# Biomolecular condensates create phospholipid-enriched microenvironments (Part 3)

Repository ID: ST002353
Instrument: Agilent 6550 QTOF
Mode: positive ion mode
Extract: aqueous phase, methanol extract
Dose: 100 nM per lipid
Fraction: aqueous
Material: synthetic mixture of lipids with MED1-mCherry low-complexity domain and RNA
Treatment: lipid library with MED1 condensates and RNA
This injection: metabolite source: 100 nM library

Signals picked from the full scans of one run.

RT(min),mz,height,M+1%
1.10,526.432,8.2e4,30
1.10,238.144,7.8e4,-
1.10,335.331,6.3e4,-
1.10,312.209,4.6e4,-
1.10,154.086,4.1e4,-
1.12,354.229,6.6e4,-
1.12,326.203,4.8e4,-
1.12,250.987,4.7e4,-
1.12,512.419,4.1e4,-
1.14,598.489,1.0e5,31
1.14,582.301,9.3e4,34
1.14,584.473,7.0e4,-
1.14,570.457,6.9e4,-
1.14,432.238,3.9e4,-
1.15,504.325,3.3e6,29
1.15,487.298,6.5e5,29
1.15,545.351,3.4e5,-
1.15,565.275,2.3e5,35
1.15,546.362,1.3e5,-
1.15,642.515,8.4e4,-
1.15,60.044,8.1e4,-
1.15,973.587,7.6e4,-
1.19,297.242,4.2e4,-
1.20,353.233,5.5e4,-
1.20,255.195,4.8e4,-
1.20,269.211,4.8e4,-
1.20,368.255,3.8e4,-
1.22,315.081,7.9e5,11
1.22,237.113,6.1e5,15
1.22,220.170,1.1e5,20
1.22,189.087,1.1e5,-
1.22,930.191,8.4e4,37
1.22,209.117,8.3e4,-
1.22,295.210,7.6e4,-
1.22,351.227,6.5e4,-
1.22,371.075,6.2e4,-
1.22,295.184,5.7e4,-
1.22,59.059,4.9e4,-
1.22,241.181,4.3e4,-
1.22,131.082,4.0e4,-
1.22,283.226,3.9e4,-
1.22,254.175,3.9e4,-
1.22,255.232,3.9e4,-
1.22,227.164,3.8e4,-
1.27,927.427,1.5e5,-
1.28,869.375,2.9e6,57
1.28,1177.459,2.0e5,68
1.28,801.553,9.0e4,52
1.28,901.346,4.7e4,-
1.32,1344.575,6.9e4,181
1.33,663.455,2.1e6,44
1.33,885.370,1.7e6,55
1.33,902.396,4.5e5,59
1.33,680.481,1.2e5,47
1.33,721.507,5.6e4,48
1.35,654.332,1.3e5,35
1.35,637.306,4.9e4,39
1.35,1179.465,4.9e4,-
1.35,943.421,3.8e4,65
1.37,473.318,6.9e4,37
1.40,452.323,8.3e5,23
1.40,502.318,8.1e5,31
1.40,485.291,7.9e5,29
1.40,392.255,3.5e5,-
1.40,543.344,1.1e5,-
1.40,337.201,5.0e4,-
1.45,393.288,2.0e7,27
1.45,376.261,9.4e6,21
1.45,338.342,2.2e6,21
1.45,751.514,2.0e6,44
1.45,226.180,5.6e5,15
1.45,768.539,5.3e5,46
1.45,244.191,2.0e5,15
1.45,675.676,1.5e5,50
1.45,773.494,1.1e5,44
1.45,209.154,8.1e4,-
1.45,198.185,6.0e4,-
1.45,191.142,4.2e4,-
1.45,668.350,3.7e4,-
1.47,398.241,1.6e5,-
1.47,267.172,4.5e4,-
1.48,399.248,9.2e4,-
1.48,310.310,4.8e4,-
1.50,354.336,7.0e4,-
1.52,336.325,3.2e5,24
1.52,352.321,1.4e5,25
1.52,378.357,1.4e5,24
1.52,387.188,1.2e5,22
1.52,361.331,5.8e4,-
1.52,409.282,4.3e4,-
1.53,422.384,7.5e5,26
1.53,434.312,2.3e5,28
1.53,350.323,9.8e4,24
1.53,421.318,6.5e4,-
1.53,333.299,5.8e4,-
1.53,368.315,4.0e4,-
1.55,294.206,4.1e5,-
1.55,405.357,2.0e5,24
1.55,408.368,1.5e5,26
1.55,448.363,1.4e5,-
1.55,266.211,1.3e5,-
1.55,277.180,7.0e4,-
1.55,370.331,6.8e4,-
1.55,391.342,4.6e4,-
1.55,354.228,4.1e4,-
1.55,296.258,4.1e4,-
1.55,319.287,4.0e4,-
1.56,394.352,5.1e5,21
1.56,377.326,1.9e5,-
1.56,372.345,4.1e4,-
1.56,256.227,4.0e4,-
1.56,508.457,3.9e4,-
1.58,380.337,2.4e5,23
1.58,492.389,1.4e5,29
1.58,363.310,1.2e5,23
1.58,458.348,6.1e4,-
1.58,280.263,5.9e4,-
1.60,466.411,2.0e6,27
1.60,330.032,8.2e4,-
1.60,449.382,8.0e4,26
1.60,471.368,5.0e4,-
1.61,438.380,1.0e6,24
1.61,228.196,8.1e5,15
1.61,452.395,4.1e5,25
1.61,420.332,1.0e5,-
1.61,536.416,9.7e4,33
1.61,552.483,8.3e4,-
1.61,211.169,4.8e4,-
1.61,193.158,4.4e4,-
1.63,424.364,6.4e5,25
1.63,310.201,5.5e5,19
1.63,279.093,2.4e5,20
1.63,294.178,1.7e5,-
1.63,214.180,7.1e4,-
1.63,260.165,5.3e4,19
1.63,407.336,5.2e4,-
1.63,123.080,5.0e4,-
1.65,510.437,2.5e6,27
1.65,502.373,9.5e4,34
1.65,283.060,6.7e4,-
1.65,524.452,5.8e4,-
1.65,515.391,4.4e4,-
1.67,482.405,1.1e6,27
1.67,181.025,9.5e5,5
1.67,496.421,5.3e5,29
1.67,514.054,4.1e5,20
1.67,198.052,2.9e5,-
1.67,239.078,1.4e5,-
1.67,59.059,1.1e5,-
1.67,360.042,8.0e4,-
1.67,518.064,4.0e4,-
1.68,362.058,2.4e6,13
1.68,554.464,2.0e6,30
1.68,208.046,1.6e6,8
1.68,569.098,1.3e6,25
1.68,468.390,7.3e5,27
1.68,179.019,5.6e5,-
1.68,288.252,1.1e5,-
1.68,546.400,1.0e5,-
1.68,149.009,6.9e4,-
1.70,598.490,1.3e6,35
1.70,526.432,9.3e5,29
1.70,570.458,7.7e5,34
1.70,642.516,7.5e5,36
1.70,512.417,5.5e5,-
1.70,540.447,3.5e5,-
1.70,584.473,3.0e5,-
1.70,343.259,2.3e5,21
1.70,728.588,1.6e5,-
1.70,154.086,1.3e5,-
1.71,614.484,4.4e5,34
1.71,628.499,1.6e5,-
1.71,721.093,8.5e4,-
1.71,220.169,8.2e4,-
1.71,700.556,5.7e4,-
1.73,293.099,1.2e7,11
1.73,686.542,2.9e5,36
1.73,600.469,1.8e5,33
1.73,331.054,1.3e5,13
1.73,187.071,4.4e4,-
1.75,315.081,7.9e6,10
1.75,772.614,1.1e5,53
1.75,189.087,4.2e4,-
1.76,672.526,8.3e4,38
1.78,658.510,3.0e5,34
1.78,744.583,6.0e4,-
1.80,730.568,2.1e5,37
1.80,644.495,1.5e5,36
1.80,380.014,5.7e4,-
1.81,816.641,1.3e5,46
1.81,716.552,5.5e4,-
1.85,702.536,1.3e5,39
1.90,688.521,4.3e4,37
1.91,774.592,7.9e4,-
1.91,860.667,4.9e4,48
1.93,321.129,4.4e4,-
1.93,255.159,3.8e4,27
1.95,277.181,7.0e4,-
1.95,307.113,7.0e4,16
1.95,149.022,5.0e4,-
